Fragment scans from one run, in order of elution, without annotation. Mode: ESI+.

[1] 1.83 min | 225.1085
Vs [above 70% of base peak]: m/z 225.112
M [10-30%]: m/z 141.924 142.083 143.100 151.092 152.948 160.969 182.987 186.974 206.982

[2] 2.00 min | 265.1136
Vs [above 70% of base peak]: m/z 265.115
M [10-30%]: m/z 121.085 125.095 130.068 203.056 222.981 248.946 249.110
W [below 10%]: m/z 90.972 118.088 128.064 179.075 183.103 187.069 205.084 219.147 230.895 231.061 236.102 247.049 248.085 249.148

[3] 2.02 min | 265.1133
Vs [above 70% of base peak]: m/z 265.116
M [10-30%]: m/z 115.012 132.056 204.062 205.079 208.955 209.016 210.019 212.921 223.091 241.060 250.110 250.211
W [below 10%]: m/z 229.059 248.092 248.871 248.952

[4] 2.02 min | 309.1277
Vs [above 70% of base peak]: m/z 309.132
M [10-30%]: m/z 148.081 198.990 218.048 247.068 247.111 251.081 254.047 263.878 280.085 291.093
W [below 10%]: m/z 137.043 139.032 181.087 192.123 251.122 252.212 264.079 291.196 307.145

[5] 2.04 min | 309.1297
Vs [above 70% of base peak]: m/z 309.128
M [10-30%]: m/z 101.061 209.079 246.076 249.166 264.076 290.889 307.141
W [below 10%]: m/z 111.118 146.094 189.049 190.110 211.033 253.863 257.119 292.992

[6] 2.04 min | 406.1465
Vs [above 70% of base peak]: m/z 303.085
S [30-70%]: m/z 121.041
M [10-30%]: m/z 104.068 117.103 147.053 149.096 151.036 161.057 165.116 173.068 193.040 215.120 260.081 282.078 303.051 304.086 305.027 330.811 341.229 387.033 390.866 406.145

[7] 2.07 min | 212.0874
Vs [above 70% of base peak]: m/z 183.038
S [30-70%]: m/z 105.036 139.037 172.947 192.037 193.071 193.121 193.157
M [10-30%]: m/z 110.058 172.958 179.006 199.944

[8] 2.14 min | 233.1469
Vs [above 70% of base peak]: m/z 233.149
S [30-70%]: m/z 96.087 154.121 158.119 198.939 216.035 217.111
M [10-30%]: m/z 156.079 172.134 227.956

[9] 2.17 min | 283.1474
Vs [above 70% of base peak]: m/z 283.148
M [10-30%]: m/z 89.060 98.978 116.981 125.059 132.955 145.051 153.005 155.099 173.061 173.079 195.049 209.065 218.031 219.027 223.097 225.100 235.004 253.067 263.901 265.139 273.103

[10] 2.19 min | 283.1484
Vs [above 70% of base peak]: m/z 283.151
S [30-70%]: m/z 281.143
M [10-30%]: m/z 114.136 133.107 137.060 139.039 148.062 160.987 173.095 178.013 181.047 183.022 197.113 199.966 229.128 236.071 250.902 257.075 258.002 265.136 266.067 267.156

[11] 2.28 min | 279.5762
Vs [above 70% of base peak]: m/z 268.069 277.077
S [30-70%]: m/z 153.054 168.039 170.057 183.065 185.081 187.061 232.060 244.050
M [10-30%]: m/z 138.020 155.033 180.035 189.008 219.018 251.076 259.062 261.029 263.078 263.102 264.086 269.080

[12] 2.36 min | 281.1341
Vs [above 70% of base peak]: m/z 281.136
M [10-30%]: m/z 107.095 109.070 202.121 210.100 219.176 220.062 234.126 246.039 263.090 263.921 265.096 277.030 279.169 279.196
W [below 10%]: m/z 233.046

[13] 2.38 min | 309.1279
Vs [above 70% of base peak]: m/z 127.072 139.049 163.010 195.066 204.091 254.950 291.131 304.878
S [30-70%]: m/z 219.048 222.898 232.016 249.032 249.928 253.080 267.111 288.920 307.083 307.143

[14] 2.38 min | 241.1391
Vs [above 70% of base peak]: m/z 241.141
M [10-30%]: m/z 114.089 147.114 151.034 161.134 186.055 197.131 207.138 221.071 223.053 223.115 238.861
W [below 10%]: m/z 178.793

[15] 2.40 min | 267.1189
Vs [above 70% of base peak]: m/z 267.122
M [10-30%]: m/z 121.063 137.062 139.044 190.083 207.101 225.059 233.110 249.072 249.120 249.157 250.836 251.097 265.111
W [below 10%]: m/z 209.114 240.801

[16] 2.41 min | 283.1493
Vs [above 70% of base peak]: m/z 283.150
S [30-70%]: m/z 125.093
M [10-30%]: m/z 99.049 127.083 137.099 183.062 209.114 220.091 220.142 225.110 227.876 227.963 245.892 249.145 256.137 259.052 261.062 265.145 265.181 266.119

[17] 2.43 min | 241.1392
Vs [above 70% of base peak]: m/z 241.141
S [30-70%]: m/z 95.088 174.968
M [10-30%]: m/z 99.045 137.060 139.013 139.077 147.117 151.070 155.080 165.132 166.131 186.966 196.074 199.066 205.042 215.015 217.076 219.011 223.133 225.169 231.095

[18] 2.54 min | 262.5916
Vs [above 70% of base peak]: m/z 251.085
S [30-70%]: m/z 158.998 211.112 260.084
M [10-30%]: m/z 87.047 98.975 110.971 143.086 149.096 155.103 156.092 176.055 177.005 196.975 197.065 199.021 201.127 207.028 227.080 244.060 253.726 260.105

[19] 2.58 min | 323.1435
Vs [above 70% of base peak]: m/z 323.147
M [10-30%]: m/z 90.059 119.086 145.049 162.080 163.002 173.139 179.070 181.052 181.082 183.084 192.095 199.066 229.122 237.027 242.122 250.079 251.078 253.073 263.125 275.158 289.105

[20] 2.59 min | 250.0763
Vs [above 70% of base peak]: m/z 250.079
M [10-30%]: m/z 107.050 115.040 179.003 182.998 184.061 193.063 198.984 201.007 202.070 217.123 243.090 248.171
W [below 10%]: m/z 97.026 140.983 145.039 158.994 163.002 205.059 221.029 234.112 237.026

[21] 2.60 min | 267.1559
Vs [above 70% of base peak]: m/z 267.156
M [10-30%]: m/z 107.047 124.090 143.000 167.051 202.067 209.111 213.095 219.076 221.073 221.112 245.055 249.118 249.151 251.144
W [below 10%]: m/z 137.062 143.100 169.039 203.025 224.157 241.076

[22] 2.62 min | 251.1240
Vs [above 70% of base peak]: m/z 251.124
S [30-70%]: m/z 191.100 231.937 234.955
M [10-30%]: m/z 107.046 118.979 140.034 176.989 179.005 193.051 198.019 207.094 217.146 223.011 225.040 230.024 233.130 233.152 234.824 235.948
W [below 10%]: m/z 193.079

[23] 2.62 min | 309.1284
Vs [above 70% of base peak]: m/z 309.132
M [10-30%]: m/z 144.976 210.160 211.071 212.029 215.065 223.064 223.088 229.046 248.133 260.088 264.098 265.031 275.035 278.118 289.149 290.149 291.228 293.199 294.199 303.671 307.145

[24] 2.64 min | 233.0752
Vs [above 70% of base peak]: m/z 233.075
S [30-70%]: m/z 214.123
M [10-30%]: m/z 95.084 155.108 199.055 202.129 203.096 215.123 216.938

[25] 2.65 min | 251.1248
Vs [above 70% of base peak]: m/z 251.126
S [30-70%]: m/z 216.953 232.052 235.072
M [10-30%]: m/z 101.061 111.078 152.953 158.084 158.924 170.061 179.077 183.078 197.121 203.016 205.084 215.118 228.959 231.052 231.104 233.097 235.096 242.953

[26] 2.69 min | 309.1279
Vs [above 70% of base peak]: m/z 309.130
M [10-30%]: m/z 139.025 162.024 182.120 185.056 198.103 200.036 201.091 202.112 204.053 213.057 229.188 234.084 261.059 262.099 279.162 296.102
W [below 10%]: m/z 149.094 150.989 181.052 242.007 258.152

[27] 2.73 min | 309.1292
Vs [above 70% of base peak]: m/z 309.132
M [10-30%]: m/z 98.976 99.046 101.021 161.096 165.055 175.092 211.071 238.003 239.098 246.096 250.136 263.077 274.079 277.130 285.948 287.071 293.180 307.152
W [below 10%]: m/z 125.095 255.061 271.126

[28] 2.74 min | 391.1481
Vs [above 70% of base peak]: m/z 219.102
S [30-70%]: m/z 181.048 199.070 249.116
M [10-30%]: m/z 105.068 116.989 142.075 145.051 174.102 189.090 212.085 217.079 220.106 236.068 251.129 261.200 290.074 299.087 369.121 372.066 372.123 389.242

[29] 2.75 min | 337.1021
Vs [above 70% of base peak]: m/z 337.102
S [30-70%]: m/z 121.067 177.058 181.058 266.080 267.094 269.011 301.123
M [10-30%]: m/z 98.974 156.142 158.992 163.088 167.070 168.077 175.131 182.043 294.046 311.200 319.082 319.126 321.179 327.084

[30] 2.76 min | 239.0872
Vs [above 70% of base peak]: m/z 239.089
M [10-30%]: m/z 150.031
W [below 10%]: m/z 105.038 130.118 133.102 141.087 153.044 163.076 177.098 178.133 179.102 187.064 203.045 219.182 220.100 221.147 223.124

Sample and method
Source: Homo sapiens
Acquired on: maXis
Study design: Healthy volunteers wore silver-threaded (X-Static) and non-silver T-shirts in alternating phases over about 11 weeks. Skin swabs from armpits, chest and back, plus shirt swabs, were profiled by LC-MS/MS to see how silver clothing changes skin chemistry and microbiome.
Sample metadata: time: Week 5; method: reverse phase C18, positive ESI, Maxis Impact II; clinical group: healthy; material: skin swab, upper back
Title: Lululemon clothes study
Keywords: clothes, beauty
